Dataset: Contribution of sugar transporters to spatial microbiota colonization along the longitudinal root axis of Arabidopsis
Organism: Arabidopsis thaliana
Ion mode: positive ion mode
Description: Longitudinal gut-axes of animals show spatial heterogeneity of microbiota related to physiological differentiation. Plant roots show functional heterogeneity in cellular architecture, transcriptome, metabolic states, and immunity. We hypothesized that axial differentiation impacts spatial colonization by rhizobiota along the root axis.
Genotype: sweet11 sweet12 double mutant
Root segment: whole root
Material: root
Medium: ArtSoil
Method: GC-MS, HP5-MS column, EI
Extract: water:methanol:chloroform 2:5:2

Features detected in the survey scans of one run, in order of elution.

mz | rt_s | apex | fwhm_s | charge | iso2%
535.0 | 976 | 4.2e3 | 2 | 1 | -
577.2 | 976 | 3.5e3 | 2 | - | -
462.9 | 976 | 2.5e3 | 2 | - | -
533.0 | 976 | 2.0e3 | 2 | 1 | -
232.1 | 976 | 5.6e3 | 2 | - | -
233.0 | 976 | 1.8e3 | 2 | - | -
132.0 | 981 | 2.6e3 | 3 | - | -
145.0 | 981 | 1.6e3 | 2 | - | -
187.0 | 981 | 1.2e3 | 2 | - | -
117.0 | 982 | 4.8e3 | 3 | - | -
327.2 | 982 | 4.4e3 | 2 | - | -
128.9 | 982 | 2.8e3 | 2 | - | -
328.2 | 982 | 1.7e3 | 2 | - | -
99.0 | 983 | 1.5e3 | 3 | - | -
361.1 | 985 | 1.3e3 | 2 | 1 | 22
319.1 | 986 | 5.3e3 | 2 | - | -
217.1 | 986 | 3.4e3 | 3 | - | -
327.3 | 986 | 8.6e3 | 2 | 1 | 12
205.1 | 986 | 3.0e3 | 3 | - | -
328.2 | 986 | 2.4e3 | 2 | - | -
320.1 | 986 | 2.1e3 | 2 | - | -
83.0 | 986 | 1.5e3 | 2 | - | -
89.0 | 987 | 1.4e3 | 2 | - | -
290.1 | 989 | 1.7e3 | 2 | - | -
316.1 | 990 | 3.2e3 | 2 | 1 | -
218.0 | 990 | 1.3e3 | 2 | - | -
204.0 | 993 | 1.4e3 | 2 | - | -
83.0 | 995 | 1.7e3 | 2 | - | -
111.1 | 996 | 1.6e3 | 2 | - | -
157.1 | 996 | 5.8e3 | 2 | - | -
139.1 | 996 | 2.6e3 | 2 | 1 | -
155.0 | 996 | 2.4e3 | 2 | - | -
229.1 | 996 | 1.4e3 | 2 | - | -
143.0 | 996 | 1.3e3 | 3 | - | -
319.1 | 998 | 3.3e3 | 4 | - | -
205.1 | 998 | 1.9e3 | 5 | - | -
320.1 | 999 | 1.3e3 | 2 | - | -
67.0 | 999 | 1.3e3 | 1 | - | -
369.1 | 1001 | 1.9e3 | 2 | - | -
221.0 | 1001 | 5.5e3 | 2 | 1 | 19
295.0 | 1001 | 3.0e3 | 2 | - | -
143.0 | 1001 | 1.6e3 | 3 | - | -
125.1 | 1002 | 1.4e3 | 3 | - | -
155.0 | 1002 | 3.8e3 | 3 | - | -
97.0 | 1002 | 3.3e3 | 4 | - | -
113.0 | 1002 | 1.4e3 | 2 | - | -
231.0 | 1002 | 1.3e3 | 3 | - | -
108.0 | 1002 | 1.3e3 | 3 | - | -
157.1 | 1002 | 7.3e3 | 3 | 1 | 10
126.0 | 1002 | 6.2e3 | 3 | - | -
139.1 | 1002 | 3.7e3 | 3 | - | -
229.1 | 1002 | 2.9e3 | 2 | - | -
83.0 | 1002 | 2.4e3 | 3 | - | -
247.1 | 1002 | 1.3e3 | 2 | - | -
215.1 | 1002 | 1.3e3 | 3 | - | -
111.0 | 1002 | 3.0e3 | 3 | - | -
201.1 | 1002 | 1.3e3 | 3 | - | -
218.1 | 1005 | 2.1e3 | 4 | - | -
221.0 | 1007 | 2.1e3 | 3 | - | -
83.0 | 1011 | 3.1e3 | 4 | - | -
231.0 | 1011 | 1.2e3 | 2 | - | -
157.1 | 1012 | 6.0e3 | 2 | 1 | -
262.2 | 1012 | 4.6e3 | 2 | 1 | -
97.0 | 1012 | 4.1e3 | 5 | - | -
150.0 | 1012 | 4.1e3 | 2 | - | -
155.0 | 1012 | 2.5e3 | 2 | - | -
178.1 | 1012 | 2.2e3 | 1 | - | -
220.1 | 1012 | 2.1e3 | 2 | - | -
122.1 | 1012 | 1.6e3 | 1 | - | -
337.2 | 1012 | 7.5e3 | 2 | 1 | -
67.0 | 1012 | 7.0e3 | 2 | - | -
81.1 | 1012 | 6.2e3 | 2 | - | -
96.1 | 1012 | 4.4e3 | 6 | - | -
82.0 | 1012 | 3.2e3 | 2 | - | -
68.1 | 1012 | 2.9e3 | 1 | - | -
110.1 | 1012 | 2.8e3 | 2 | - | -
121.0 | 1012 | 2.7e3 | 2 | - | -
229.1 | 1012 | 2.3e3 | 2 | - | -
139.0 | 1012 | 2.2e3 | 2 | - | -
136.0 | 1012 | 2.1e3 | 1 | - | -
173.0 | 1012 | 1.6e3 | 2 | - | -
124.1 | 1012 | 1.5e3 | 2 | - | -
163.0 | 1012 | 1.5e3 | 2 | - | -
201.1 | 1012 | 1.5e3 | 2 | - | -
213.0 | 1012 | 1.4e3 | 2 | 1 | -
137.0 | 1012 | 1.3e3 | 2 | - | -
123.0 | 1012 | 2.2e3 | 2 | - | -
111.0 | 1012 | 2.1e3 | 4 | - | -
164.1 | 1012 | 1.8e3 | 1 | - | -
117.0 | 1013 | 8.4e3 | 6 | - | -
185.0 | 1013 | 1.3e3 | 6 | - | -
339.2 | 1014 | 6.7e3 | 2 | 1 | -
84.0 | 1014 | 2.3e3 | 7 | - | -
98.0 | 1014 | 2.1e3 | 6 | - | -
199.0 | 1014 | 1.6e3 | 6 | - | -
264.1 | 1014 | 1.5e3 | 2 | - | -
132.0 | 1014 | 3.0e3 | 6 | - | -
222.1 | 1014 | 1.7e3 | 2 | - | -
118.0 | 1014 | 1.3e3 | 6 | - | -
314.3 | 1014 | 1.1e4 | 2 | 1 | 9
160.0 | 1014 | 1.6e3 | 2 | - | -
146.0 | 1015 | 1.8e3 | 2 | - | -
108.1 | 1015 | 6.0e3 | 2 | - | -
80.1 | 1015 | 4.9e3 | 2 | - | -
335.2 | 1015 | 4.8e3 | 2 | 1 | 26
107.0 | 1015 | 4.7e3 | 2 | - | -
145.1 | 1015 | 4.3e3 | 4 | - | -
121.1 | 1015 | 4.1e3 | 2 | - | -
94.1 | 1015 | 3.8e3 | 2 | - | -
119.0 | 1015 | 2.5e3 | 4 | - | -
136.0 | 1015 | 2.2e3 | 2 | - | -
116.0 | 1015 | 1.6e3 | 6 | - | -
159.0 | 1015 | 1.3e3 | 2 | - | -
92.0 | 1015 | 1.3e3 | 2 | - | -
177.0 | 1015 | 1.3e3 | 3 | - | -
99.0 | 1015 | 1.2e3 | 7 | - | -
129.0 | 1015 | 8.2e3 | 6 | - | -
95.1 | 1015 | 7.9e3 | 2 | - | -
93.0 | 1015 | 6.4e3 | 2 | - | -
91.0 | 1015 | 4.4e3 | 2 | - | -
135.1 | 1015 | 4.4e3 | 2 | - | -
109.1 | 1015 | 3.5e3 | 2 | - | -
122.1 | 1015 | 3.3e3 | 1 | - | -
163.1 | 1015 | 1.8e3 | 2 | - | -
173.1 | 1015 | 1.8e3 | 2 | - | -
243.0 | 1015 | 1.3e3 | 3 | - | -
299.0 | 1015 | 1.3e3 | 3 | - | -
218.1 | 1016 | 1.8e3 | 2 | - | -
339.2 | 1016 | 5.9e3 | 2 | 1 | -
262.1 | 1018 | 1.8e3 | 2 | - | -
217.1 | 1018 | 5.0e3 | 3 | - | -
189.0 | 1018 | 1.7e3 | 3 | - | -
305.0 | 1018 | 1.5e3 | 2 | - | -
202.0 | 1018 | 1.3e3 | 2 | - | -
394.1 | 1018 | 1.2e3 | 2 | - | -
364.1 | 1018 | 1.5e3 | 2 | - | -
171.0 | 1019 | 2.4e3 | 3 | - | -
372.2 | 1019 | 4.6e3 | 2 | 1 | 14
106.0 | 1023 | 2.0e3 | 5 | - | -
231.0 | 1023 | 1.3e3 | 5 | - | -
61.0 | 1023 | 1.0e4 | 2 | 1 | 8
105.0 | 1023 | 9.6e3 | 2 | - | -
99.1 | 1023 | 8.7e3 | 2 | - | -
188.1 | 1023 | 8.6e3 | 2 | - | -
112.1 | 1023 | 8.3e3 | 2 | - | -
135.1 | 1023 | 7.6e3 | 2 | 1 | 24
229.1 | 1023 | 7.0e3 | 2 | - | -
199.1 | 1023 | 6.3e3 | 2 | 1 | -
96.1 | 1023 | 5.8e3 | 2 | - | -
121.1 | 1023 | 5.8e3 | 2 | - | -
115.0 | 1023 | 5.8e3 | 2 | - | -
203.1 | 1023 | 5.4e3 | 3 | - | -
213.1 | 1023 | 5.4e3 | 2 | 1 | -
101.0 | 1023 | 5.4e3 | 2 | - | -
125.1 | 1023 | 5.2e3 | 2 | - | -
107.1 | 1023 | 5.2e3 | 2 | - | -
174.1 | 1023 | 5.1e3 | 2 | - | -
68.1 | 1023 | 4.7e3 | 2 | - | -
223.2 | 1023 | 4.7e3 | 2 | - | -
82.1 | 1023 | 4.6e3 | 2 | - | -
339.2 | 1023 | 3.9e3 | 2 | - | -
113.0 | 1023 | 3.7e3 | 2 | - | -
91.0 | 1023 | 3.7e3 | 2 | - | -
86.0 | 1023 | 3.4e3 | 2 | - | -
155.0 | 1023 | 2.9e3 | 2 | - | -
140.1 | 1023 | 2.6e3 | 2 | - | -
168.1 | 1023 | 2.6e3 | 2 | - | -
153.1 | 1023 | 2.6e3 | 2 | - | -
141.0 | 1023 | 2.3e3 | 2 | - | -
88.0 | 1023 | 2.1e3 | 2 | - | -
90.0 | 1023 | 2.0e3 | 2 | - | -
286.1 | 1023 | 1.9e3 | 2 | 1 | -
219.1 | 1023 | 1.7e3 | 2 | - | -
158.0 | 1023 | 1.5e3 | 2 | - | -
94.0 | 1023 | 1.4e3 | 3 | - | -
177.0 | 1023 | 1.3e3 | 2 | - | -
114.0 | 1023 | 1.3e3 | 2 | - | -
109.1 | 1023 | 1.1e4 | 2 | - | -
72.1 | 1023 | 1.1e4 | 2 | - | -
85.1 | 1023 | 1.1e4 | 2 | - | -
215.1 | 1023 | 9.9e3 | 2 | 1 | -
241.1 | 1023 | 9.8e3 | 2 | - | -
89.0 | 1023 | 9.8e3 | 2 | - | -
70.1 | 1023 | 8.7e3 | 2 | - | -
327.2 | 1023 | 8.5e3 | 2 | 1 | 9
255.1 | 1023 | 7.5e3 | 2 | 1 | -
93.1 | 1023 | 6.8e3 | 2 | - | -
173.1 | 1023 | 6.3e3 | 2 | - | -
154.1 | 1023 | 5.6e3 | 2 | - | -
311.2 | 1023 | 5.6e3 | 2 | 1 | -
283.2 | 1023 | 5.1e3 | 2 | 1 | -
157.0 | 1023 | 4.9e3 | 2 | - | -
355.3 | 1023 | 4.9e3 | 2 | - | -
285.2 | 1023 | 4.9e3 | 2 | - | -
269.1 | 1023 | 4.4e3 | 2 | - | -
244.1 | 1023 | 4.3e3 | 2 | - | -
123.1 | 1023 | 4.0e3 | 2 | - | -
87.0 | 1023 | 3.4e3 | 2 | - | -
210.1 | 1023 | 3.2e3 | 2 | - | -
139.1 | 1023 | 3.1e3 | 2 | - | -
110.1 | 1023 | 2.8e3 | 2 | - | -
189.0 | 1023 | 2.6e3 | 2 | - | -
181.0 | 1023 | 2.0e3 | 4 | - | -
325.2 | 1023 | 2.0e3 | 2 | 1 | -
224.1 | 1023 | 1.9e3 | 2 | - | -
102.0 | 1023 | 1.8e3 | 2 | - | -
124.0 | 1023 | 1.6e3 | 2 | - | -
266.2 | 1023 | 1.5e3 | 2 | - | -
195.0 | 1023 | 1.4e3 | 6 | - | -
138.1 | 1023 | 1.3e3 | 2 | - | -
175.0 | 1023 | 1.3e3 | 2 | - | -
265.1 | 1023 | 1.2e3 | 2 | - | -
237.2 | 1024 | 2.1e3 | 2 | - | -
167.1 | 1024 | 1.9e3 | 2 | - | -
163.0 | 1024 | 1.8e3 | 2 | - | -
151.0 | 1024 | 1.5e3 | 4 | - | -
247.1 | 1024 | 1.3e3 | 2 | - | -
204.0 | 1025 | 4.3e3 | 4 | - | -
291.1 | 1025 | 2.7e3 | 2 | 1 | 19
193.0 | 1025 | 1.6e3 | 4 | - | -
319.1 | 1025 | 1.3e3 | 3 | - | -
217.1 | 1025 | 4.9e3 | 5 | - | -
270.0 | 1025 | 3.1e3 | 2 | - | -
230.1 | 1025 | 2.8e3 | 5 | - | -
305.1 | 1025 | 2.5e3 | 2 | - | -
192.0 | 1025 | 1.7e3 | 3 | - | -
433.2 | 1025 | 1.7e3 | 2 | 1 | 28
308.0 | 1025 | 1.6e3 | 2 | - | -
221.0 | 1025 | 1.6e3 | 3 | - | -
205.0 | 1025 | 1.5e3 | 4 | - | -
589.2 | 1025 | 1.3e3 | 2 | 1 | -
315.1 | 1026 | 1.1e4 | 2 | 1 | 29
211.0 | 1026 | 9.2e3 | 2 | 1 | -
191.1 | 1026 | 6.6e3 | 3 | - | -
398.1 | 1026 | 4.3e3 | 2 | 1 | 22
369.1 | 1026 | 3.6e3 | 2 | - | -
239.0 | 1026 | 3.3e3 | 2 | 1 | -
318.1 | 1026 | 3.1e3 | 2 | - | -
345.1 | 1026 | 2.7e3 | 2 | - | -
423.1 | 1026 | 2.3e3 | 2 | 1 | 17
225.0 | 1026 | 1.9e3 | 3 | - | -
394.1 | 1026 | 1.9e3 | 2 | - | -
306.0 | 1026 | 1.3e3 | 2 | - | -
432.1 | 1026 | 1.3e3 | 2 | - | -
383.0 | 1026 | 1.3e3 | 2 | - | -
422.1 | 1026 | 4.6e3 | 2 | - | -
587.3 | 1026 | 3.8e3 | 2 | 1 | -
169.0 | 1026 | 1.9e3 | 5 | - | -
387.1 | 1026 | 1.9e3 | 2 | 1 | -
497.1 | 1026 | 1.6e3 | 2 | 1 | 27
373.0 | 1026 | 1.5e3 | 2 | 1 | -
331.1 | 1026 | 1.5e3 | 5 | - | -
407.0 | 1026 | 2.2e3 | 2 | 1 | 23
370.1 | 1026 | 1.9e3 | 2 | - | -
142.0 | 1026 | 1.6e3 | 6 | - | -
245.1 | 1026 | 1.5e3 | 5 | - | -
128.1 | 1027 | 6.1e3 | 2 | - | -
183.1 | 1027 | 5.9e3 | 2 | - | -
100.0 | 1027 | 3.9e3 | 2 | - | -
115.0 | 1027 | 3.2e3 | 2 | - | -
218.1 | 1027 | 2.6e3 | 5 | - | -
326.1 | 1027 | 2.3e3 | 1 | - | -
274.1 | 1027 | 2.1e3 | 1 | 1 | -
210.0 | 1027 | 1.8e3 | 2 | - | -
154.0 | 1027 | 1.6e3 | 3 | - | -
324.1 | 1027 | 1.6e3 | 2 | - | -
184.0 | 1027 | 1.5e3 | 2 | - | -
182.1 | 1027 | 1.4e3 | 1 | - | -
325.1 | 1027 | 5.3e3 | 1 | - | -
259.1 | 1027 | 2.0e3 | 1 | - | -
297.0 | 1027 | 1.7e3 | 2 | - | -
216.0 | 1027 | 1.7e3 | 1 | - | -
488.2 | 1027 | 1.3e3 | 1 | 1 | 20
516.2 | 1027 | 1.3e3 | 2 | - | -
114.0 | 1027 | 1.2e3 | 2 | - | -
334.1 | 1031 | 5.6e3 | 2 | - | -
172.0 | 1031 | 2.9e3 | 2 | - | -
103.0 | 1032 | 7.5e3 | 3 | 1 | -
221.1 | 1032 | 2.2e3 | 3 | - | -
189.0 | 1032 | 1.9e3 | 2 | - | -
235.1 | 1032 | 1.4e3 | 2 | - | -
335.1 | 1032 | 3.0e3 | 2 | 1 | -
394.1 | 1032 | 2.4e3 | 2 | - | -
364.1 | 1032 | 1.5e3 | 2 | - | -
305.1 | 1032 | 1.8e3 | 2 | - | -
393.1 | 1032 | 1.5e3 | 2 | - | -
365.2 | 1032 | 1.4e3 | 2 | 1 | -
253.0 | 1036 | 2.7e3 | 4 | - | -
189.0 | 1037 | 1.3e3 | 2 | - | -
325.9 | 1037 | 3.1e3 | 2 | - | -
371.1 | 1037 | 2.1e3 | 2 | 1 | 28
163.0 | 1037 | 1.5e3 | 3 | - | -
326.9 | 1037 | 9.2e3 | 2 | 1 | 22
369.1 | 1037 | 8.1e3 | 2 | - | -
265.0 | 1037 | 7.1e3 | 2 | 1 | -
416.0 | 1037 | 6.1e3 | 2 | - | -
205.0 | 1037 | 6.0e3 | 2 | - | -
191.0 | 1037 | 5.4e3 | 2 | - | -
279.0 | 1037 | 5.1e3 | 2 | 1 | -
504.1 | 1037 | 5.0e3 | 2 | - | -
461.0 | 1037 | 4.9e3 | 2 | 1 | 27
475.0 | 1037 | 4.5e3 | 2 | 1 | -
145.0 | 1037 | 4.3e3 | 2 | - | -
417.1 | 1037 | 4.2e3 | 2 | 1 | 18
459.0 | 1037 | 3.7e3 | 2 | - | -
87.0 | 1037 | 2.1e3 | 2 | - | -
414.0 | 1037 | 1.7e3 | 2 | - | -
323.0 | 1037 | 1.7e3 | 2 | - | -
577.1 | 1037 | 1.7e3 | 2 | - | -
192.0 | 1037 | 1.6e3 | 3 | - | -
537.0 | 1037 | 1.6e3 | 2 | 1 | 22
473.0 | 1037 | 1.6e3 | 2 | - | -
177.0 | 1037 | 1.4e3 | 2 | - | -
382.9 | 1037 | 1.3e3 | 2 | 1 | -
503.2 | 1038 | 8.7e3 | 2 | - | -
325.0 | 1038 | 8.3e3 | 2 | - | -
399.0 | 1038 | 5.6e3 | 2 | 1 | -
489.1 | 1038 | 4.8e3 | 2 | 1 | 29
403.0 | 1038 | 4.8e3 | 2 | 1 | 13
339.0 | 1038 | 4.3e3 | 2 | 1 | -
535.0 | 1038 | 3.8e3 | 2 | 1 | -
505.2 | 1038 | 3.6e3 | 2 | 1 | -
193.0 | 1038 | 2.6e3 | 2 | - | -
250.9 | 1038 | 2.3e3 | 2 | - | -
384.9 | 1038 | 2.3e3 | 2 | 1 | -
249.0 | 1038 | 2.2e3 | 2 | - | -
206.0 | 1038 | 2.1e3 | 2 | - | -
460.0 | 1038 | 1.9e3 | 2 | - | -
518.9 | 1038 | 1.6e3 | 2 | 1 | -
219.0 | 1038 | 1.4e3 | 2 | - | -
370.1 | 1038 | 3.4e3 | 2 | - | -
413.0 | 1038 | 2.8e3 | 2 | - | -
477.0 | 1038 | 1.5e3 | 2 | 1 | -
235.0 | 1038 | 1.3e3 | 2 | - | -
144.0 | 1039 | 1.3e3 | 2 | - | -
152.1 | 1039 | 1.9e3 | 2 | - | -
70.1 | 1040 | 2.0e3 | 3 | - | -
284.1 | 1040 | 3.7e3 | 4 | - | -
361.1 | 1043 | 1.8e3 | 2 | - | -
331.1 | 1043 | 2.6e3 | 3 | 1 | 19
218.0 | 1043 | 5.2e3 | 2 | 1 | 11
117.0 | 1043 | 7.9e3 | 2 | 1 | 17
116.0 | 1043 | 3.1e3 | 2 | - | -
161.1 | 1044 | 1.8e3 | 2 | - | -
101.0 | 1044 | 1.6e3 | 4 | - | -
72.0 | 1044 | 1.3e3 | 33 | - | -
203.0 | 1054 | 2.6e3 | 2 | - | -
98.0 | 1055 | 1.6e3 | 2 | - | -
218.0 | 1056 | 1.6e3 | 3 | - | -
205.1 | 1057 | 1.6e3 | 3 | - | -
165.0 | 1057 | 2.1e3 | 1 | - | -
85.0 | 1057 | 1.9e3 | 4 | - | -
319.1 | 1057 | 1.9e3 | 3 | 1 | -
290.1 | 1057 | 3.8e3 | 3 | - | -
342.0 | 1057 | 1.5e3 | 2 | - | -
222.0 | 1061 | 1.5e3 | 2 | - | -
221.1 | 1061 | 5.2e3 | 2 | - | -
295.1 | 1061 | 2.7e3 | 2 | 1 | 30
369.1 | 1061 | 1.7e3 | 2 | - | -
203.0 | 1066 | 1.3e3 | 2 | - | -
204.0 | 1068 | 2.7e3 | 4 | - | -
315.1 | 1070 | 6.8e3 | 2 | 1 | 18
217.1 | 1070 | 6.0e3 | 3 | - | -
299.0 | 1070 | 6.8e3 | 3 | 1 | 18
218.0 | 1070 | 2.0e3 | 3 | - | -
157.0 | 1070 | 1.4e3 | 3 | - | -
387.1 | 1070 | 4.8e3 | 2 | 1 | 23
357.1 | 1070 | 2.3e3 | 2 | 1 | 24
129.0 | 1070 | 2.2e3 | 4 | - | -
247.0 | 1070 | 1.9e3 | 2 | 1 | -
160.0 | 1070 | 1.5e3 | 2 | - | -
160.0 | 1075 | 4.3e3 | 2 | - | -
218.0 | 1075 | 2.0e3 | 2 | - | -
217.1 | 1075 | 6.0e3 | 3 | - | -
247.1 | 1075 | 5.4e3 | 2 | 1 | 16
191.0 | 1075 | 3.2e3 | 3 | - | -
204.0 | 1075 | 3.0e3 | 2 | - | -
157.0 | 1075 | 2.6e3 | 2 | - | -
161.0 | 1075 | 2.0e3 | 2 | - | -
116.0 | 1075 | 1.5e3 | 3 | - | -
341.0 | 1075 | 1.5e3 | 4 | - | -
210.9 | 1075 | 1.2e3 | 2 | - | -
315.1 | 1075 | 4.6e3 | 2 | 1 | 17
357.1 | 1075 | 4.5e3 | 2 | 1 | 14
129.0 | 1075 | 4.0e3 | 3 | - | -
130.0 | 1075 | 1.9e3 | 3 | - | -
331.0 | 1075 | 1.8e3 | 3 | - | -
471.1 | 1075 | 1.7e3 | 2 | 1 | 21
203.0 | 1075 | 1.4e3 | 2 | - | -
89.0 | 1075 | 1.3e3 | 3 | - | -
314.0 | 1075 | 2.0e3 | 2 | - | -
205.0 | 1075 | 1.2e3 | 3 | - | -
101.0 | 1075 | 2.0e3 | 3 | - | -
135.0 | 1076 | 1.2e3 | 16 | - | -
116.0 | 1080 | 1.9e3 | 3 | - | -
267.1 | 1080 | 1.6e3 | 2 | - | -
84.0 | 1081 | 1.2e3 | 3 | - | -
285.2 | 1081 | 2.1e3 | 2 | 1 | -
245.0 | 1081 | 1.4e3 | 2 | - | -
417.1 | 1081 | 1.5e3 | 2 | 1 | -
